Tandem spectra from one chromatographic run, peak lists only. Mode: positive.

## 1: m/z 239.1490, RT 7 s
large, over 25% | 239.1489
medium, 5 to 25% | 222.1444,222.1297,221.1516,221.1306,221.0864,180.9807,155.0808,133.0866,133.0817,89.0671,89.0591

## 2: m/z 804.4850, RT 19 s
large, over 25% | 804.4852
medium, 5 to 25% | 787.4644,760.8082,742.7751,680.8590,680.7263
small, up to 5% | 773.7311,773.6603,773.5150,773.4442,773.2753,763.7495

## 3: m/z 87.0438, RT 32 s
large, over 25% | 87.0439,59.0503
medium, 5 to 25% | 70.0325,69.0357,59.0633,59.0459,59.0394

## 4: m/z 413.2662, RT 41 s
large, over 25% | 413.2667,413.2610
small, up to 5% | 330.2333,301.1482,291.0589,286.9803,285.0162,280.9969,59.0612

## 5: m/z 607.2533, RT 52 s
large, over 25% | 607.2560,607.2456
medium, 5 to 25% | 605.3669,562.9477,544.9248,544.8061,522.7989,502.9804,500.9639,489.2065,458.9061,309.1118,295.0976,277.1185

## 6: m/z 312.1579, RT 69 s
large, over 25% | 312.1596,295.2577,263.2409,245.2280,227.0735,227.0671
medium, 5 to 25% | 263.2295,213.1935,183.1345,71.0863

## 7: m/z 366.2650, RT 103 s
large, over 25% | 366.2664,88.1164,88.1124
medium, 5 to 25% | 349.2999,59.0656
small, up to 5% | 264.1337,223.1394,198.1971,195.1201,187.0214,159.0952,156.1153,128.9627,89.9655

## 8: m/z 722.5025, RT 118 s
large, over 25% | 722.5055,722.4941
medium, 5 to 25% | 705.4678
small, up to 5% | 670.4282,663.1788,662.8841,661.1210,660.8812,660.8304,642.2648,638.5391,630.1978,104.1092

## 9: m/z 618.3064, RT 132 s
large, over 25% | 618.3060,618.2990
small, up to 5% | 556.8510,556.2177,548.5105,542.3302,534.7986,530.9175,513.9154,499.1989,497.3003,478.4980,257.1860,173.1489,104.1079,86.0962

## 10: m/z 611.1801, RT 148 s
large, over 25% | 611.1885,611.1780
medium, 5 to 25% | 356.0645,355.0654
small, up to 5% | 401.9742,392.3642,390.3322,371.1048,221.0870,207.0240

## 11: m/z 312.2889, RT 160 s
large, over 25% | 312.2876
medium, 5 to 25% | 295.2657,295.2535,263.2438,263.2392,263.2323,245.2285,245.2197
small, up to 5% | 295.2997

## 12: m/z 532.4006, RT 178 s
large, over 25% | 532.4289,532.4158,532.4061,532.3963,532.3865,532.3702,532.3506,532.3441,532.3344
medium, 5 to 25% | 532.8430,532.8365,532.4550,532.3278,532.2985
small, up to 5% | 532.4843

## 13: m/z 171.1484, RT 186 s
large, over 25% | 171.1489
medium, 5 to 25% | 89.0768,89.0701,84.0828
small, up to 5% | 112.0923,100.1164,94.0626,72.0417,55.0556

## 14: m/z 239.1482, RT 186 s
large, over 25% | 239.1516,239.1450
medium, 5 to 25% | 197.0912,133.0870,89.0634,89.0568
small, up to 5% | 225.2449,221.1920,221.1163,221.0932,220.9924,209.9944,197.1745,71.0605

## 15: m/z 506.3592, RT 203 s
large, over 25% | 506.3555
medium, 5 to 25% | 488.1113,462.7439,448.3598,448.2431,448.2102,445.9040,444.8663,442.1259,429.3176,423.2965,401.9935,364.1880,258.1681,257.9638,221.1392,209.9164,88.1098

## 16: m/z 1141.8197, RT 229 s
large, over 25% | 1141.8259,1141.8164
small, up to 5% | 1081.9183,1081.7650,1081.6721,1080.8173,1080.6083,1080.1996,1021.8402,71.0898

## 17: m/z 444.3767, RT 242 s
large, over 25% | 444.3805,444.3745
medium, 5 to 25% | 59.0678,59.0602
small, up to 5% | 292.2870,260.2516,257.3060,250.2343,211.0663,198.0203,137.1349

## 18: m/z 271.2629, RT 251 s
large, over 25% | 271.2628
medium, 5 to 25% | 59.0677
small, up to 5% | 186.0834,185.1171,178.1275,169.1230,167.1408,166.9472,153.0901,147.0806,145.1320,145.0231,128.9498,123.1147,85.1000,84.0812

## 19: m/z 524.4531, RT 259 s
large, over 25% | 524.4553,524.4488
medium, 5 to 25% | 507.4337,507.4178,283.1728,177.1145
small, up to 5% | 104.1063

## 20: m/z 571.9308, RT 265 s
large, over 25% | 571.9348,571.9280
medium, 5 to 25% | 563.9110,563.4213,563.4112,563.3945

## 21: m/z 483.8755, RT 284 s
large, over 25% | 483.8780,483.8717,475.3719
medium, 5 to 25% | 475.3441,474.8606,439.8321,133.0834

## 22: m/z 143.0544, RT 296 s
large, over 25% | 143.0576,101.1079,101.1036,101.0056,84.0810,83.0014,82.9989
medium, 5 to 25% | 55.0531

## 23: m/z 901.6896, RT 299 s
large, over 25% | 901.6878,901.6793
medium, 5 to 25% | 841.8334,839.8423,653.8220

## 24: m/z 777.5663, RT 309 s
large, over 25% | 777.5731
medium, 5 to 25% | 733.2156,733.1314,724.2943,718.1058,717.6401,717.0612,716.2896,716.0891,715.9568,695.0541,689.9269,653.1519,397.2669,386.1850,267.1661

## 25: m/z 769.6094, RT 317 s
large, over 25% | 769.6500,769.6421,769.6264,769.6186,769.6029,769.5950,769.5558,769.5363
medium, 5 to 25% | 770.0419,769.9361,769.8812,769.7244,769.6656,769.5441,769.5089

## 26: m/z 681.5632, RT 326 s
large, over 25% | 681.5672,681.5598
medium, 5 to 25% | 177.1147

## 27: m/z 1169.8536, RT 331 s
large, over 25% | 1169.8529,1169.8384
small, up to 5% | 1107.6571,1076.8763,1066.1050,1050.2808,1047.7181,946.8929,596.4940,579.4977

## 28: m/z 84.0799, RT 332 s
large, over 25% | 84.0852,84.0813,84.0788
medium, 5 to 25% | 84.0528
small, up to 5% | 84.0451

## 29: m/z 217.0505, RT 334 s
large, over 25% | 158.0134,158.0081
medium, 5 to 25% | 217.0545,217.0482,199.1669,129.1247,111.1142,98.9728,97.9899

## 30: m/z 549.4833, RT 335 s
large, over 25% | 549.4831,549.4765,541.4053,540.9123,540.8959

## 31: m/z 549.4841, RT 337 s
large, over 25% | 549.4899,540.9026
medium, 5 to 25% | 489.2478

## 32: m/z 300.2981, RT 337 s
large, over 25% | 283.1750,283.1702,283.1655
medium, 5 to 25% | 300.3025,300.2952,283.2178,214.9530,177.1087,133.0849,89.0591,59.0612
small, up to 5% | 284.0482,283.2844,283.2653

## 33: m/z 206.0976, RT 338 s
large, over 25% | 150.0269,150.0235,149.0249,149.0197
medium, 5 to 25% | 206.0952,146.9144,57.0694

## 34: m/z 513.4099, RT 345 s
large, over 25% | 513.4119,513.4055
medium, 5 to 25% | 471.0104,469.9102,469.1142,455.3781,453.3001,451.8303,431.2044,428.9511,412.1553,393.8926,73.0679,59.0644

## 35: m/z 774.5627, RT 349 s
large, over 25% | 774.5709,774.5630,756.5610
medium, 5 to 25% | 756.5726,756.5454,756.5338

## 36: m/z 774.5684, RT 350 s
large, over 25% | 774.5743,774.5624,756.5566
medium, 5 to 25% | 756.5410,712.8794

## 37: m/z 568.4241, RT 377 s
large, over 25% | 568.4234,568.4166
medium, 5 to 25% | 566.6562,551.4365,476.3650,178.1278
small, up to 5% | 88.1150

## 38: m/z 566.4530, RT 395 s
large, over 25% | 566.4509
medium, 5 to 25% | 508.0643,506.2316,504.8434,504.8084,489.1671,486.3493,479.0421,475.5356,469.3475,465.8645,446.8383,442.8601,418.9474,311.2899,274.0699,235.9588,104.1079,102.1294

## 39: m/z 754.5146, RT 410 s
large, over 25% | 754.5072
small, up to 5% | 648.8958,630.8262,630.7836,620.3026,534.3538,513.3000,185.0749,184.0748

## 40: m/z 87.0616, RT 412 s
large, over 25% | 87.0609,87.0583
medium, 5 to 25% | 69.0744,59.0709,59.0502
small, up to 5% | 70.0348,59.0600

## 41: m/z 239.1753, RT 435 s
large, over 25% | 197.1322,197.1044,197.0885,177.1180,177.1030,133.0865,133.0816,89.0617,84.0812

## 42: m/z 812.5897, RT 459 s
large, over 25% | 812.5950,812.5829,754.5454,754.5222,754.5105
medium, 5 to 25% | 754.4950

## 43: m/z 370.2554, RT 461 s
large, over 25% | 370.2600,370.2546
medium, 5 to 25% | 361.2487,310.1758,283.2246,113.0723,88.1109

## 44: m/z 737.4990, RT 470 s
large, over 25% | 737.4952
medium, 5 to 25% | 735.1986,731.5637,681.4360
small, up to 5% | 59.0611

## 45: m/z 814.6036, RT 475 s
large, over 25% | 814.6111,814.5990,756.5543,756.5465,756.5387
medium, 5 to 25% | 756.5853,756.5154

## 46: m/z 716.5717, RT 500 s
large, over 25% | 716.5748
medium, 5 to 25% | 184.0752
small, up to 5% | 133.0820

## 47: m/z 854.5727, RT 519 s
large, over 25% | 854.5798,837.5576,837.5453,837.5372,577.5334,577.5266,577.5131,577.4995

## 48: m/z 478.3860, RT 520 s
large, over 25% | 478.3920,478.3827,88.1189,88.1163,88.1123
medium, 5 to 25% | 355.0643,352.9190,349.1679,347.0064,337.2820,88.1229

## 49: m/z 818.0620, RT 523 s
large, over 25% | 818.0705,818.0583,807.5812,807.5611,807.5491,806.5897,806.5817,806.5697,806.5616,806.5536,806.5376

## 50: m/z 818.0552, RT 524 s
large, over 25% | 818.0616,818.0535,807.5884,807.5764,807.5684,807.5563,807.5403,806.5770,806.5649,806.5488

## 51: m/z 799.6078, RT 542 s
large, over 25% | 799.6176,799.6056
medium, 5 to 25% | 741.6265,741.5610,741.5457,738.6552,738.6360,725.5313

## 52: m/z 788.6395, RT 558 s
large, over 25% | 788.6467,788.6387,730.5925,730.5811

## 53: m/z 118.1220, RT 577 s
large, over 25% | 118.1251,118.1205,86.0979
medium, 5 to 25% | 101.1186,86.1044,86.0926,72.0850,58.0679

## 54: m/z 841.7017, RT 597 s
large, over 25% | 784.6074,784.5837,784.5718,784.5639,784.5560,754.6159,754.6004

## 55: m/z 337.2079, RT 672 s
large, over 25% | 337.2095,59.0646
small, up to 5% | 277.0695,254.1517,240.1441,236.1345,234.8855,232.9839,232.8954,216.9859,215.1770,215.0278,215.0070,190.9039,87.0454

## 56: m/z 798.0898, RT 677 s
large, over 25% | 798.0924,798.0844,787.6174,787.6055,787.5936,787.5857,786.6106,786.5908
medium, 5 to 25% | 786.6027,786.5749

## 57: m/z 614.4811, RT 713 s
large, over 25% | 614.4844,614.4739
medium, 5 to 25% | 597.4529
small, up to 5% | 570.9677,568.3442,560.8743,555.4434,415.2471,358.0709,357.0476,331.9758,283.0464,260.0621,88.1137,59.0689,59.0624

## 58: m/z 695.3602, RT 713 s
large, over 25% | 695.3638,695.3563
small, up to 5% | 693.3347,651.9396,635.8851,624.2668,607.2108,544.9578,421.2226,59.0754,59.0646

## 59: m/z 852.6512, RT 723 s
large, over 25% | 852.6577,852.6412,794.6331,794.6012,794.5933,794.5813

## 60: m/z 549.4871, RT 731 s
large, over 25% | 549.4891,549.4825
medium, 5 to 25% | 540.9019

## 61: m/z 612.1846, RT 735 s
large, over 25% | 612.1857
medium, 5 to 25% | 577.5193,577.4922,312.2597

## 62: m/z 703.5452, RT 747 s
large, over 25% | 703.5509,703.5359
medium, 5 to 25% | 562.5287,365.2585,339.2932
small, up to 5% | 312.2647,139.0141

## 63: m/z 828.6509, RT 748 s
large, over 25% | 828.6588,828.6466,770.6080,770.5963
medium, 5 to 25% | 796.5961,770.6198

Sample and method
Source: Homo sapiens
Preparation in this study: Plasma lipid extraction; UPLC (ACQUITY H-Class) coupled to TripleTOF 5600 mass spectrometer.
Clinical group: cervical cancer
Material: plasma
Data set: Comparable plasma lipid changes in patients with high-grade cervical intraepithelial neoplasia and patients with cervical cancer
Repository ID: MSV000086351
